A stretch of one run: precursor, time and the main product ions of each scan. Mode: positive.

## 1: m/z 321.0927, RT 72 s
62.9829 (100); 82.9457 (4); 219.0250 (5); 229.0091 (12); 233.0403 (48);
234.0435 (4); 247.0560 (3)

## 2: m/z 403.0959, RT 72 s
62.9829 (46); 112.8964 (6); 133.0240 (5); 229.0090 (19); 233.0403 (100);
234.0437 (7); 247.0561 (8); 275.0507 (7)

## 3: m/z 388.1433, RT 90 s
112.0223 (100); 113.0255 (4); 114.0181 (3); 165.9408 (4); 275.9481 (99);
276.9557 (35); 277.9438 (12); 277.9579 (4); 278.9466 (4); 278.9562 (3);
294.9666 (4)

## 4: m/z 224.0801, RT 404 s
67.0428 (2); 106.0989 (2); 111.0146 (14); 113.0103 (16); 222.0246 (18);
224.0803 (100)

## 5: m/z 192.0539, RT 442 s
53.0179 (4); 64.0925 (6); 90.8685 (5); 99.8877 (6); 111.1343 (6);
120.0817 (7); 136.8536 (6); 192.0541 (100)

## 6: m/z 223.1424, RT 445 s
70.0662 (4); 111.0146 (3); 112.0180 (1); 112.0223 (2); 112.0877 (2);
113.0103 (2); 166.0508 (1); 223.1425 (100)

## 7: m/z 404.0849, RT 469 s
96.0066 (8); 233.0402 (4); 263.0991 (5); 278.1101 (88); 279.1134 (16);
285.0813 (6); 300.0921 (26); 301.0954 (4); 304.1257 (100); 305.1290 (18);
358.0792 (3); 404.0853 (60)

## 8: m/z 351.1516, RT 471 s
333.1411 (100); 334.1443 (22); 351.1517 (87)

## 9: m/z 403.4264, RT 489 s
142.1596 (11); 202.2173 (100); 203.2207 (11)

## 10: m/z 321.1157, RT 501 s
62.9829 (24); 202.2177 (4); 229.0090 (3); 233.0404 (11); 279.0940 (100);
280.0973 (19)

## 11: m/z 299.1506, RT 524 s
58.0663 (4); 86.0974 (4); 140.1442 (2); 186.0668 (13); 211.0585 (13);
225.0742 (6); 270.1033 (54); 271.0794 (11); 271.1105 (4); 272.1183 (2);
299.1508 (100)

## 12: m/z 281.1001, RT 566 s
219.0576 (12); 220.0609 (4); 279.0939 (100); 281.1002 (9)

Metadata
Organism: Homo sapiens
Mass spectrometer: Q Exactive
Sample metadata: material: cultured cells
Study: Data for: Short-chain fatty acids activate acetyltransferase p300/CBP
